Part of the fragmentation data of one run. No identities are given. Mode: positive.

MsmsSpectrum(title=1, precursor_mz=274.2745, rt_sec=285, moz=[107.0866, 117.0564, 151.1142, 153.0648, 189.1638, 193.1894, 213.1186, 233.1555, 241.1412, 258.1929], intensity=[77, 89, 62, 68, 90, 49, 54, 44, 100, 56])

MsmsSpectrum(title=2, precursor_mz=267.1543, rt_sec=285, moz=[95.0958, 97.1025, 99.0411, 99.0782, 109.0924, 179.0998, 180.1287, 209.1309, 210.1230, 215.1724, 221.1302, 223.1443, 224.1650, 248.2083, 249.1402, 249.1895, 251.1372, 267.1529], intensity=[5, 15, 18, 9, 3, 11, 14, 9, 5, 5, 8, 14, 8, 8, 11, 3, 8, 100])

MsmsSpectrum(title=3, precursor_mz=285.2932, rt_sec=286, moz=[95.0808, 101.0550, 109.0564, 149.1404, 153.0836, 183.1757, 184.1864, 187.0235, 199.1344, 209.1414, 225.1339, 227.1841, 236.0788, 239.1174, 240.2274, 241.2264, 243.2272, 251.1641], intensity=[3, 5, 3, 4, 2, 4, 3, 3, 2, 4, 3, 3, 4, 3, 100, 12, 3, 3])

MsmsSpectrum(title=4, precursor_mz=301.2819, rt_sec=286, moz=[100.9856, 123.0755, 137.0472, 183.1443, 183.1686, 207.2105, 237.1887, 239.1347, 240.1895, 240.2268, 240.2459, 241.2415, 254.2551, 255.2411, 257.2405, 266.2461, 285.2373, 301.2813], intensity=[4, 3, 5, 3, 7, 5, 4, 6, 16, 100, 81, 24, 4, 4, 4, 3, 3, 69])

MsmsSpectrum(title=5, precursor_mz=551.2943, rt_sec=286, moz=[109.1005, 123.0757, 184.0734, 203.0931, 224.0814, 249.1429, 251.1320, 335.1808, 337.1613, 349.1945, 365.2313, 481.3078, 533.3381, 533.5408, 548.3514, 549.2999, 549.3559, 549.4146], intensity=[24, 38, 26, 26, 24, 24, 25, 40, 35, 43, 40, 30, 26, 34, 50, 100, 67, 36])

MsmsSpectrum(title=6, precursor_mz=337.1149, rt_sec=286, moz=[95.0891, 97.1055, 107.0761, 129.0907, 147.1084, 163.0741, 190.0968, 191.1396, 211.1695, 225.1122, 244.1827, 247.0773, 275.0804, 295.1296, 321.1677, 335.1837, 335.2172, 335.2883], intensity=[15, 14, 21, 22, 20, 14, 14, 17, 17, 14, 14, 14, 19, 27, 13, 32, 100, 14])

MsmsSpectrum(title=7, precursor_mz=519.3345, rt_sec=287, moz=[95.0838, 158.1160, 164.1173, 184.0695, 201.0581, 216.9965, 229.1327, 303.1908, 319.1761, 334.1987, 343.1452, 361.2900, 403.2445, 421.2693, 501.3097, 503.3313, 517.2473, 517.3118], intensity=[25, 21, 20, 23, 24, 17, 20, 25, 17, 20, 18, 16, 21, 17, 26, 28, 32, 100])

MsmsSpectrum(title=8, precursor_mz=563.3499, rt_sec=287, moz=[125.0938, 167.0724, 202.0838, 211.1194, 249.1069, 253.1408, 320.1562, 341.1235, 347.2125, 377.2097, 447.2557, 463.2599, 527.3007, 543.2975, 547.2816, 561.3007, 561.3306, 563.3500], intensity=[9, 7, 7, 7, 9, 8, 7, 7, 7, 7, 9, 9, 7, 10, 9, 23, 36, 100])

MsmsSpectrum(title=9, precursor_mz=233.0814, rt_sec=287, moz=[138.1262, 174.1300, 212.9647, 215.1020, 230.0337], intensity=[93, 80, 100, 83, 55])

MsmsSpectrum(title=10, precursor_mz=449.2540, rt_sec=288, moz=[85.0619, 101.0954, 121.0402, 143.0719, 162.0769, 174.0705, 175.0768, 191.1218, 233.1467, 288.0706, 291.1451, 409.1776, 411.2806, 430.3300, 431.2797, 432.2658, 447.2474, 447.3029], intensity=[49, 44, 53, 55, 44, 40, 67, 41, 43, 45, 48, 43, 45, 42, 52, 85, 100, 86])

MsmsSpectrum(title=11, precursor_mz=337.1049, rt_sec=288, moz=[95.0867, 109.1013, 124.0867, 156.0923, 229.1800, 233.1265, 243.0981, 267.0637, 291.2299, 292.1943, 293.2034, 295.1394, 320.1886, 326.2370, 334.0652, 335.1925, 335.2238, 335.2896], intensity=[35, 29, 22, 23, 25, 25, 53, 35, 28, 25, 42, 32, 33, 22, 25, 45, 100, 25])

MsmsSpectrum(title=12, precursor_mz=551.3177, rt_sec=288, moz=[182.1157, 235.1345, 249.9323, 251.1275, 251.1680, 280.1602, 323.1483, 333.1682, 333.2038, 335.2018, 361.1940, 377.2169, 527.4972, 535.3418, 548.3436, 549.2471, 549.3070, 549.3716], intensity=[33, 36, 26, 41, 30, 27, 28, 32, 29, 50, 34, 33, 39, 48, 40, 40, 100, 98])

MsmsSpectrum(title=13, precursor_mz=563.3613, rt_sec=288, moz=[209.1584, 215.1219, 251.1194, 258.0442, 281.0922, 361.1898, 371.1412, 380.2145, 393.2021, 411.2339, 421.2807, 447.2729, 543.3488, 545.2936, 560.3010, 561.2477, 561.3375, 563.3574], intensity=[7, 7, 6, 8, 7, 9, 7, 7, 8, 7, 7, 11, 7, 7, 7, 10, 45, 100])

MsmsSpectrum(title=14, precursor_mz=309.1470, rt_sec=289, moz=[109.0908, 131.0820, 137.0527, 147.0872, 157.0912, 161.0523, 162.0592, 169.0545, 171.0611, 179.0793, 185.0843, 187.0670, 229.0823, 235.0733, 252.0644, 267.0941, 277.1076, 278.1232], intensity=[24, 18, 40, 29, 18, 29, 100, 22, 21, 28, 35, 23, 29, 79, 18, 35, 40, 20])

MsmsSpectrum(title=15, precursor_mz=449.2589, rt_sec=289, moz=[97.1106, 119.0942, 121.0444, 147.1247, 149.0564, 167.0957, 179.0534, 184.0765, 190.1035, 201.1201, 264.1535, 277.1805, 411.3336, 431.2668, 432.2986, 447.2350, 447.2934, 449.2590], intensity=[11, 10, 12, 11, 13, 10, 10, 10, 13, 10, 10, 13, 12, 18, 10, 17, 15, 100])

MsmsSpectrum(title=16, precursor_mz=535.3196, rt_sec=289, moz=[91.0566, 93.0744, 143.1123, 181.0887, 184.0795, 187.1170, 199.0717, 203.0695, 233.1245, 251.1324, 260.1776, 295.1852, 377.2208, 499.2918, 517.3010, 532.3101, 533.3178, 533.3788], intensity=[28, 21, 45, 23, 32, 24, 24, 26, 23, 34, 24, 25, 23, 27, 33, 26, 100, 53])

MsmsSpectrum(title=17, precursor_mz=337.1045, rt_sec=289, moz=[96.0448, 111.1152, 149.0668, 180.9812, 187.1154, 198.9404, 215.1617, 255.1569, 257.1257, 283.0993, 289.2153, 328.2270, 335.1795, 335.1940, 335.2310, 335.2756, 335.3124, 337.1002], intensity=[20, 30, 20, 31, 19, 24, 27, 19, 28, 23, 24, 23, 20, 22, 22, 19, 38, 100])

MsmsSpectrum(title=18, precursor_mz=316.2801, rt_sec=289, moz=[93.0660, 112.0840, 123.1209, 149.0590, 150.0609, 155.1041, 202.0834, 250.2521, 252.2646, 260.2410, 262.2601, 263.2282, 278.2378, 280.2637, 281.2646, 298.2733, 299.2771, 316.2818], intensity=[9, 9, 10, 38, 10, 11, 10, 13, 11, 11, 15, 11, 13, 100, 30, 20, 10, 48])

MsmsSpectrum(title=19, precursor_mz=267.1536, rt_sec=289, moz=[93.0746, 95.0506, 111.1171, 149.1304, 162.9611, 164.1258, 195.0499, 223.1812, 231.1272, 243.0666, 248.1396, 250.1871, 251.1638, 265.1312, 267.1572], intensity=[29, 22, 16, 17, 24, 26, 19, 17, 23, 17, 13, 16, 13, 16, 100])

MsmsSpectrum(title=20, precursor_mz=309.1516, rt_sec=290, moz=[137.0629, 157.1084, 159.0466, 161.0670, 162.0721, 165.0794, 229.0887, 235.0791, 240.0890, 240.1195, 252.0894, 255.1088, 267.1019, 268.1161, 273.1841, 291.2079, 292.1997, 309.1527], intensity=[19, 7, 8, 8, 22, 6, 17, 23, 8, 7, 7, 9, 9, 8, 8, 9, 7, 100])

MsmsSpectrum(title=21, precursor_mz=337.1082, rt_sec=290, moz=[165.1085, 168.1204, 170.0793, 173.1389, 223.1228, 237.1591, 246.0516, 259.1785, 265.1435, 273.1912, 276.2465, 278.1986, 301.2221, 310.2545, 321.1870, 335.1687, 335.2154, 335.2831], intensity=[20, 15, 15, 15, 16, 20, 18, 17, 17, 17, 15, 16, 21, 20, 18, 32, 100, 22])

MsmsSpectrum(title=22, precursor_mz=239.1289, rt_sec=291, moz=[99.0372, 109.1025, 131.9737, 151.0738, 163.0802, 163.1469, 179.0528, 183.0648, 221.1161, 221.1683], intensity=[68, 74, 60, 49, 100, 16, 28, 60, 55, 59])

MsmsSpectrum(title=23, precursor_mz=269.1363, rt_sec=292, moz=[115.1130, 150.1033, 166.1156, 175.0498, 189.2086, 191.1543, 208.1701, 209.1568, 222.2283, 224.1273, 229.2160, 235.1853, 251.0961, 261.0141, 267.1571, 267.2256], intensity=[61, 94, 69, 74, 62, 59, 50, 44, 51, 50, 52, 29, 44, 28, 100, 60])

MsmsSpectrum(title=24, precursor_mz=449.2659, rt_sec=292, moz=[132.0867, 153.0902, 155.1469, 175.0769, 201.1493, 209.1142, 227.0655, 233.1158, 256.2574, 259.1591, 273.2106, 305.1772, 316.1860, 349.2036, 429.3350, 431.2584, 447.2509, 449.2608], intensity=[12, 15, 13, 11, 14, 19, 11, 12, 12, 14, 12, 12, 12, 11, 13, 23, 17, 100])

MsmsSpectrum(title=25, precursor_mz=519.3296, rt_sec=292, moz=[95.0081, 169.0887, 184.0614, 193.1201, 231.1407, 261.0791, 263.1662, 291.1700, 305.1185, 326.1595, 403.2222, 460.2801, 467.3112, 469.2965, 501.2359, 517.2262, 517.2662, 517.3074], intensity=[31, 22, 35, 21, 24, 21, 21, 27, 25, 23, 24, 25, 31, 26, 21, 22, 74, 100])

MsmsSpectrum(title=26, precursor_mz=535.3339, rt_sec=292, moz=[104.1049, 126.0077, 184.0737, 193.1230, 243.1585, 280.1631, 309.2063, 316.2865, 335.1866, 335.2336, 363.2266, 387.2362, 477.2460, 477.2823, 515.3276, 533.2658, 533.3051, 533.3726], intensity=[34, 25, 56, 38, 30, 28, 43, 86, 39, 25, 27, 33, 25, 41, 43, 34, 100, 53])

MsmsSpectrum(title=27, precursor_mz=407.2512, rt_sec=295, moz=[99.0440, 121.0399, 163.1060, 171.1381, 208.1045, 233.0808, 251.2077, 259.1641, 263.1189, 273.0999, 283.1837, 295.1064, 327.1495, 383.3103, 389.2455, 390.2534, 391.2459, 407.2494], intensity=[7, 8, 5, 46, 4, 5, 4, 5, 5, 6, 5, 5, 5, 4, 17, 9, 8, 100])

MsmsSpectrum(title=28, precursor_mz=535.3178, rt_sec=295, moz=[109.0618, 179.0734, 179.1107, 182.9898, 184.0784, 227.1287, 277.2152, 291.1883, 325.2029, 407.2444, 417.2278, 422.1685, 518.2559, 520.3421, 533.2228, 533.2983, 533.3775, 535.3177], intensity=[13, 12, 12, 15, 21, 13, 12, 18, 20, 15, 12, 13, 14, 12, 15, 48, 21, 100])

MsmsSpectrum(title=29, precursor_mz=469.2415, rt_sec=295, moz=[99.0550, 106.0728, 165.0933, 175.1060, 193.0816, 200.1555, 225.1105, 251.1181, 285.1055, 303.1806, 313.1897, 317.1096, 335.1912, 347.1802, 409.1526, 433.3038, 467.2225, 467.2662], intensity=[47, 44, 56, 46, 44, 46, 100, 59, 42, 49, 41, 41, 41, 45, 41, 46, 71, 48])

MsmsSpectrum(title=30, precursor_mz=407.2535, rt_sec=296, moz=[121.0406, 121.1003, 123.0758, 155.1385, 159.1142, 171.1384, 234.1800, 237.1509, 241.0959, 245.1459, 336.2523, 352.1617, 387.2496, 389.2390, 391.2234, 405.1850, 405.2301, 407.2550], intensity=[10, 11, 10, 9, 11, 61, 8, 8, 8, 8, 9, 8, 10, 13, 9, 10, 11, 100])

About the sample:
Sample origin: Homo sapiens
Instrument: maXis
Preparation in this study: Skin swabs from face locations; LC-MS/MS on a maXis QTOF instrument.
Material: facial skin swab
Treatment: Colgate facial cleanser
Time: day 1, 4 hours after first use
Study: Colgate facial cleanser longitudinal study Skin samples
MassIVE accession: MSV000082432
